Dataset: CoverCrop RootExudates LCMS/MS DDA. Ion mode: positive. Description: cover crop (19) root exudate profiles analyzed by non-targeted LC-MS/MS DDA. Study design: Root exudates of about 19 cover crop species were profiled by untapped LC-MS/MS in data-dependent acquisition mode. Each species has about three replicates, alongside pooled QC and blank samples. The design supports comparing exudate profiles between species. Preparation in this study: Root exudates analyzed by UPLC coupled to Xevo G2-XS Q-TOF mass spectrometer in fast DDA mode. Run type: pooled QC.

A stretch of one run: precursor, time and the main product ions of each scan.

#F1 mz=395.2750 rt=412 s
mz,intensity
149.026,100
337.074,29
253.193,27
229.238,25
97.042,24
167.114,21
167.123,16
171.048,16
335.270,16
395.269,16

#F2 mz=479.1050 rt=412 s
mz,intensity
161.037,100
235.042,39
207.068,39
331.212,31
149.025,25
264.061,23
235.054,22
226.041,16
204.983,16
206.024,14

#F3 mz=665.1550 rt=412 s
mz,intensity
469.081,100
207.065,47
265.108,40
470.085,20
413.126,19
355.085,12
149.023,12
450.105,9
617.105,6
411.043,5

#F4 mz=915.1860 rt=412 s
mz,intensity
485.055,100
897.173,65
915.185,36
839.123,32
898.167,24
413.121,20
427.015,19
486.060,13
840.126,12
487.056,11

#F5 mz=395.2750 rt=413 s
mz,intensity
171.047,100
149.024,95
167.125,34
167.115,28
143.052,28
189.057,23
229.098,20
229.237,20
335.267,20
247.104,18

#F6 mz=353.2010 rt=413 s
mz,intensity
297.038,100
149.025,65
297.049,39
335.223,19
189.060,12
173.102,10
149.035,9
336.233,8
240.161,7
121.030,6

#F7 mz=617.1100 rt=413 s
mz,intensity
469.111,100
237.076,88
425.086,76
407.078,33
193.052,26
470.116,21
277.064,19
426.084,8
526.714,8
408.077,8

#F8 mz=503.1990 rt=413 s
mz,intensity
229.049,100
207.068,53
337.202,38
404.103,18
149.023,14
332.125,12
445.168,12
485.214,10
355.206,9
230.052,9

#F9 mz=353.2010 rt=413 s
mz,intensity
297.040,100
149.030,32
149.021,25
335.218,22
335.235,17
114.074,12
258.190,8
237.793,8
231.073,7
189.062,7

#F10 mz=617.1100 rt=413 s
mz,intensity
469.112,100
237.077,80
425.090,67
193.050,35
277.068,33
407.076,30
470.109,12
238.080,8
408.079,7
157.103,6

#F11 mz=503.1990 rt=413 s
mz,intensity
229.048,100
404.108,52
332.122,45
207.066,38
149.026,29
405.104,22
485.220,22
221.088,19
445.168,17
337.206,16

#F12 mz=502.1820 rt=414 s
mz,intensity
403.101,100
331.113,53
331.123,20
404.107,15
332.119,8
404.090,7
444.167,6
229.053,5
207.071,5
336.189,5

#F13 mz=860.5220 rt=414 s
mz,intensity
860.521,100
843.497,20
133.088,13
844.496,9
177.112,7
165.091,7
209.120,6
121.066,5
89.064,3
221.139,3

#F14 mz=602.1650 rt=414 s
mz,intensity
207.065,100
469.080,93
275.083,53
265.109,48
387.122,47
149.023,46
509.134,43
413.126,32
355.095,18
208.071,16

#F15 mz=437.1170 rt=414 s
mz,intensity
149.023,100
207.070,100
213.081,42
379.100,37
149.029,32
213.069,28
155.038,25
231.085,21
155.029,20
265.104,16

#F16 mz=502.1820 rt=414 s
mz,intensity
403.102,100
331.116,65
305.102,11
404.104,8
278.141,7
332.126,6
337.209,5
229.051,5
296.148,4
236.093,4

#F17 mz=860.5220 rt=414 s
mz,intensity
860.523,100
843.499,20
133.087,11
177.113,7
844.499,6
165.091,5
209.124,3
121.067,3
89.059,2
253.145,2

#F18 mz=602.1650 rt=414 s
mz,intensity
207.066,100
469.079,75
149.025,71
265.108,48
509.135,43
387.115,34
275.080,20
470.086,19
275.093,18
411.041,17

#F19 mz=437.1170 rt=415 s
mz,intensity
379.101,100
149.025,79
207.066,63
213.076,47
155.035,17
155.025,15
207.080,12
265.113,11
380.127,10
109.068,10

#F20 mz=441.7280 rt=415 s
mz,intensity
121.063,100
121.071,69
133.086,51
395.060,29
207.072,25
89.056,22
165.102,21
165.091,20
337.016,19
93.069,18

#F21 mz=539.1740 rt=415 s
mz,intensity
207.066,100
268.068,78
296.102,63
275.084,60
149.022,58
240.037,47
265.115,40
212.009,37
247.056,33
509.128,26

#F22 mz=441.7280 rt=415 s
mz,intensity
149.023,100
121.066,71
337.021,60
441.723,42
207.067,38
395.065,24
121.030,23
105.037,18
112.110,18
419.239,16

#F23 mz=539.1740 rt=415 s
mz,intensity
207.068,100
149.025,70
268.071,54
296.099,34
265.106,28
240.034,26
275.085,20
225.044,19
268.084,18
247.051,17

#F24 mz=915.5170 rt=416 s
mz,intensity
915.512,100
897.175,10
487.057,7
485.047,7
427.015,5
413.122,5
898.195,3
898.169,3
485.063,3
414.128,3

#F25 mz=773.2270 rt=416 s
mz,intensity
773.232,100
469.081,66
411.043,16
755.217,12
470.076,9
639.149,8
715.202,7
756.484,6
756.212,4
705.133,4

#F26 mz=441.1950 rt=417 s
mz,intensity
149.025,100
337.024,71
338.030,43
207.071,20
99.043,18
369.182,16
232.975,14
353.018,14
129.074,13
165.137,12

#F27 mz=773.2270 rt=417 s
mz,intensity
773.237,100
469.081,67
450.168,11
411.036,10
470.082,9
453.109,8
755.245,7
639.141,7
657.144,6
410.978,6

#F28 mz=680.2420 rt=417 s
mz,intensity
265.108,100
207.068,93
215.095,45
157.050,43
149.023,18
439.157,15
233.098,13
363.111,12
266.115,11
233.116,9

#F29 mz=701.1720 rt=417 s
mz,intensity
469.084,100
265.105,91
377.720,74
438.113,72
634.692,45
133.099,44
644.125,43
261.134,42
468.679,41
81.070,36

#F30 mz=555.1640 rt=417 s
mz,intensity
411.038,100
469.086,34
207.064,22
265.111,13
331.118,12
193.047,9
497.140,9
149.022,8
149.030,8
477.249,8

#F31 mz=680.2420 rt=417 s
mz,intensity
265.107,100
207.066,77
149.024,29
157.052,23
215.090,17
266.111,12
439.164,12
233.111,10
233.097,9
680.239,7

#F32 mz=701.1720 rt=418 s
mz,intensity
469.093,100
265.111,94
442.660,81
683.361,81
207.064,68
469.075,58
403.252,55
495.209,53
477.123,52
684.238,51

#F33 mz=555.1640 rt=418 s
mz,intensity
411.041,100
469.078,44
159.071,23
207.063,21
331.123,20
251.089,18
265.110,17
353.005,17
439.103,15
149.024,15

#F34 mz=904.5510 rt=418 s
mz,intensity
904.547,100
475.099,18
887.525,15
133.087,9
888.527,8
475.116,5
209.118,3
89.061,2
165.089,2
177.109,2

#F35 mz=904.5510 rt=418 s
mz,intensity
904.548,100
887.523,15
888.526,9
475.098,7
177.113,6
133.084,5
133.091,4
121.065,3
165.090,2
209.117,2

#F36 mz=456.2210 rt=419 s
mz,intensity
341.068,100
193.049,42
189.052,32
355.078,14
397.068,13
149.023,13
393.327,13
89.063,13
399.110,12
112.117,10

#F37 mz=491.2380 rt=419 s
mz,intensity
265.113,100
414.231,65
207.072,47
189.059,38
392.208,38
209.044,35
416.726,31
343.112,28
240.135,28
259.182,28

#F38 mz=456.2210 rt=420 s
mz,intensity
341.068,100
189.057,44
149.021,33
193.052,26
297.042,25
357.030,11
355.087,10
399.116,9
233.084,8
297.054,8

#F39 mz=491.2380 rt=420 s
mz,intensity
207.074,100
149.031,85
265.106,72
131.097,68
391.174,59
178.122,36
267.110,34
209.045,33
182.162,32
184.137,32

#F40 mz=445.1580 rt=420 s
mz,intensity
319.079,100
383.184,67
171.064,27
385.156,26
385.172,21
315.121,19
257.088,14
320.089,9
384.178,9
167.103,9

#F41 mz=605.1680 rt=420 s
mz,intensity
413.122,100
207.066,73
265.107,59
355.081,30
414.128,21
149.024,15
266.112,7
208.072,7
381.121,6
189.055,5

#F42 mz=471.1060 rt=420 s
mz,intensity
355.082,100
207.064,50
149.025,49
297.038,49
189.055,32
207.032,15
265.107,15
453.195,13
247.098,12
189.070,12

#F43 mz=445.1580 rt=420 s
mz,intensity
319.079,100
383.187,37
385.161,19
315.125,15
257.078,14
341.122,11
171.061,9
320.093,8
207.067,7
259.069,6

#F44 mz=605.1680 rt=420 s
mz,intensity
413.122,100
207.066,91
265.105,57
355.083,32
265.117,22
414.129,21
149.024,15
189.054,10
266.112,7
247.098,6

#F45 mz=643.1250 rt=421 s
mz,intensity
469.086,100
567.091,22
149.030,17
411.037,15
470.077,12
470.098,11
635.315,11
310.244,10
207.074,10
594.290,10

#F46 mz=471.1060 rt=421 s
mz,intensity
297.044,100
355.084,96
189.055,79
149.022,63
149.031,49
207.068,29
298.046,22
356.086,19
248.127,19
172.050,19

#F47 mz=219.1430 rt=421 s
mz,intensity
203.144,100
119.087,30
133.102,22
161.135,16
204.148,15
121.099,14
105.071,14
145.101,9
91.055,7
133.108,7

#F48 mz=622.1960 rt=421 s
mz,intensity
413.122,100
265.107,43
207.067,43
414.123,17
587.180,13
355.081,12
149.025,11
414.140,9
381.123,8
421.147,6

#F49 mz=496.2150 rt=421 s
mz,intensity
439.107,100
265.099,97
467.245,88
244.935,85
138.060,80
413.349,80
153.095,75
289.143,75
379.292,75
112.115,72

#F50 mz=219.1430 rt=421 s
mz,intensity
203.143,100
119.085,27
161.134,15
133.101,14
121.100,11
121.108,9
105.071,8
204.145,8
170.110,7
145.102,7

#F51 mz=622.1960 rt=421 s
mz,intensity
413.124,100
207.066,49
265.107,32
414.127,19
355.083,10
149.026,9
157.050,7
587.173,7
266.111,5
587.195,5

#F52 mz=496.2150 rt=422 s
mz,intensity
207.070,100
323.144,84
347.193,84
265.113,78
251.090,75
322.267,74
207.080,66
219.105,66
447.322,65
301.141,61

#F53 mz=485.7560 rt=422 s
mz,intensity
121.066,100
133.086,35
89.059,29
144.076,24
147.083,19
177.112,18
165.092,17
93.070,9
91.055,8
166.091,7

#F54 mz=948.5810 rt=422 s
mz,intensity
948.575,100
931.554,13
177.113,5
932.556,4
133.090,3
89.060,3
165.095,3
175.101,2
133.082,2
121.064,1

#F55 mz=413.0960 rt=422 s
mz,intensity
297.041,100
149.024,62
189.057,30
355.080,17
298.043,15
207.067,14
150.030,6
356.092,5
355.096,5
190.060,4

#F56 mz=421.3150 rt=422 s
mz,intensity
207.068,100
149.026,90
403.333,74
321.249,29
321.262,22
189.056,21
121.103,20
149.016,18
404.332,18
294.161,17

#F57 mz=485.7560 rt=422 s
mz,intensity
121.065,100
485.753,58
133.087,36
89.059,25
177.115,24
147.078,14
144.083,12
144.074,11
165.086,10
122.073,9

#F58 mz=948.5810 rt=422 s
mz,intensity
948.573,100
931.558,13
932.555,5
177.112,5
133.089,3
121.071,3
165.093,2
265.167,2
931.521,2
221.154,2

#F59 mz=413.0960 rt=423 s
mz,intensity
297.040,100
149.024,65
189.055,35
355.080,25
298.042,13
207.063,10
207.074,4
298.060,4
121.029,3
356.091,3

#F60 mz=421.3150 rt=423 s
mz,intensity
149.025,100
207.068,81
240.230,29
403.330,21
184.068,19
231.155,15
321.251,14
189.052,14
267.251,13
193.047,13

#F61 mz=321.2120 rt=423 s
mz,intensity
147.118,100
189.164,83
190.170,75
161.133,63
175.147,59
119.088,55
135.117,35
93.073,33
133.100,30
91.059,30

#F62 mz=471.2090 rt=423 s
mz,intensity
149.025,100
189.059,45
207.058,30
355.090,29
207.068,25
207.079,23
355.079,18
135.124,11
265.105,11
309.149,9

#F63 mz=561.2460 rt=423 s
mz,intensity
337.196,100
247.059,81
265.113,36
248.061,27
337.211,20
511.285,18
517.245,15
207.075,13
207.065,12
149.022,12

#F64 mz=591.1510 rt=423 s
mz,intensity
385.092,100
179.033,52
229.071,29
477.178,29
363.095,28
363.107,28
435.122,21
112.115,19
325.179,18
574.352,18

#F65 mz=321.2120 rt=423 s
mz,intensity
147.118,100
175.149,91
190.171,89
189.164,71
119.088,65
133.102,52
121.099,41
135.117,37
105.070,35
107.085,30

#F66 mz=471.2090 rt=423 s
mz,intensity
207.067,100
265.111,64
189.055,47
149.022,44
208.073,29
355.079,27
355.098,21
149.031,20
248.093,19
150.036,18

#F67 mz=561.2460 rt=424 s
mz,intensity
337.199,100
247.059,63
382.717,12
338.210,10
240.239,10
207.064,9
543.319,9
149.021,9
320.200,8
544.276,7

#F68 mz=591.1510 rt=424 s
mz,intensity
229.071,100
207.074,98
385.092,89
435.773,80
305.067,72
179.032,69
133.092,58
542.213,53
442.739,52
229.060,49

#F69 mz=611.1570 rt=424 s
mz,intensity
453.116,100
265.108,65
387.107,26
454.121,17
149.026,14
305.108,11
305.096,11
207.070,10
266.112,6
388.118,4

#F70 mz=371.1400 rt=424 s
mz,intensity
315.108,100
123.085,61
170.196,61
147.120,57
149.027,53
255.093,50
255.074,47
160.019,43
253.104,40
249.097,39

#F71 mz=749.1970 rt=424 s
mz,intensity
749.205,100
601.182,7
581.721,1
373.706,1
736.945,1
477.854,1
445.273,1
322.291,1
651.797,1
254.171,1

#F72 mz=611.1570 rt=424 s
mz,intensity
453.115,100
265.106,69
387.103,29
454.125,18
305.101,17
207.065,16
266.114,9
159.063,9
454.109,7
207.075,7

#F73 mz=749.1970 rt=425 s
mz,intensity
749.204,100
676.103,3
601.191,3
637.292,2
240.242,2
731.370,2
471.217,2
397.263,2
650.339,2
104.112,2

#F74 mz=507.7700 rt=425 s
mz,intensity
265.107,100
263.092,46
121.065,22
149.024,20
207.065,18
205.050,16
507.766,10
133.087,9
89.061,6
144.077,6

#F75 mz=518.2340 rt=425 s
mz,intensity
207.069,100
265.108,73
273.156,51
282.207,46
163.159,44
231.078,44
326.190,43
414.183,40
321.205,39
465.197,39

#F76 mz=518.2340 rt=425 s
mz,intensity
344.166,100
461.140,73
265.116,71
457.183,68
385.269,65
305.109,61
355.077,60
363.148,55
297.046,52
407.199,51

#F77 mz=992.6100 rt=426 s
mz,intensity
992.600,100
975.576,13
323.195,4
976.566,2
133.087,2
131.071,2
89.060,2
748.119,2
976.542,1
133.097,1

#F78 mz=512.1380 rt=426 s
mz,intensity
266.110,100
265.103,83
265.122,72
207.073,37
266.121,36
363.144,30
207.057,30
364.154,24
454.125,24
208.068,23

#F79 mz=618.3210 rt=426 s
mz,intensity
618.321,100
117.090,26
589.819,20
207.070,15
589.333,10
175.132,9
175.140,8
133.085,8
237.128,7
468.253,7

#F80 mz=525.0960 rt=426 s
mz,intensity
229.050,100
265.119,54
247.069,37
301.113,34
207.070,34
157.092,25
265.107,25
208.074,23
461.355,23
190.055,23

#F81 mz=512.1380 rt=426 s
mz,intensity
265.107,100
266.111,92
265.119,34
208.071,31
364.145,28
230.051,26
363.142,17
102.075,16
207.074,13
99.046,13

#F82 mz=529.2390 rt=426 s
mz,intensity
99.044,100
138.092,76
265.106,72
283.155,71
177.111,64
345.145,56
361.293,52
390.875,51
401.160,51
116.071,49

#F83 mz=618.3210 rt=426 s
mz,intensity
117.091,100
560.301,32
175.134,31
333.119,28
103.079,27
133.086,26
537.227,26
516.189,21
589.304,19
584.306,18

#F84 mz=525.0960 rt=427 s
mz,intensity
229.055,100
207.062,82
263.091,62
265.114,45
149.025,42
344.156,38
301.118,27
343.173,27
265.099,25
395.068,24

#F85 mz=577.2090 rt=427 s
mz,intensity
229.044,100
229.057,54
149.029,41
207.063,38
152.104,36
230.058,28
265.108,22
252.195,20
560.295,19
496.327,18

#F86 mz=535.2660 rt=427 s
mz,intensity
265.115,100
421.131,98
263.196,74
313.251,74
376.984,61
400.161,58
207.064,53
125.093,52
283.246,49
429.251,48

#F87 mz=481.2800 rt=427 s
mz,intensity
265.101,100
149.024,94
140.112,91
266.119,83
163.075,80
257.083,80
363.176,80
452.293,78
265.112,78
157.095,74

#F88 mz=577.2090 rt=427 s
mz,intensity
229.053,100
252.195,24
207.071,20
297.042,20
152.102,17
230.052,15
152.113,14
548.300,13
285.227,12
487.325,11

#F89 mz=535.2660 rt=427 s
mz,intensity
513.363,100
474.293,66
215.116,54
435.135,54
257.084,50
229.048,49
207.068,48
212.119,45
391.184,42
460.166,42

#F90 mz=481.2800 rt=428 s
mz,intensity
265.123,100
425.165,73
229.043,63
207.065,53
305.157,52
381.774,51
464.314,48
167.075,46
276.189,44
110.100,41

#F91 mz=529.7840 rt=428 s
mz,intensity
121.065,100
133.087,33
89.061,31
144.082,21
144.074,20
226.118,17
177.111,17
165.088,16
165.099,14
147.084,13

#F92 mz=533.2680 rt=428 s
mz,intensity
532.785,100
533.287,91
532.281,6
532.298,2
533.334,1
533.202,1
533.235,1

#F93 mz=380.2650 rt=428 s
mz,intensity
211.109,100
211.121,42
281.191,26
212.115,17
339.164,14
189.058,11
239.073,10
373.200,9
349.296,8
168.145,8

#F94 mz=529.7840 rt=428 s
mz,intensity
121.066,100
133.087,43
529.778,42
144.077,39
89.060,31
165.096,20
177.114,17
166.093,17
147.080,13
204.105,12

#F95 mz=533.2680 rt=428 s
mz,intensity
308.123,100
491.238,97
93.074,91
368.313,75

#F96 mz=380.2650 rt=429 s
mz,intensity
211.113,100
281.195,50
212.115,37
169.105,18
257.116,17
177.092,16
149.021,15
179.078,15
112.113,15
93.071,14

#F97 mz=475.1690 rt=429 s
mz,intensity
247.059,100
229.145,16
248.070,4
265.108,4
171.102,4
248.057,3
251.131,2
234.038,2

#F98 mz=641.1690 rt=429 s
mz,intensity
435.110,100
435.134,96
493.165,38
229.072,29
436.141,27
265.104,25
287.104,21
247.118,21
171.069,18
612.331,17

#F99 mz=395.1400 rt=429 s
mz,intensity
255.217,100
254.216,72
114.092,43
377.260,42
145.106,41
181.160,36
336.191,31
96.946,30
246.197,29
257.138,29

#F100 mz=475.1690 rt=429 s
mz,intensity
247.058,100
229.142,15
248.060,11
229.154,5
125.100,3
171.117,2
171.106,2
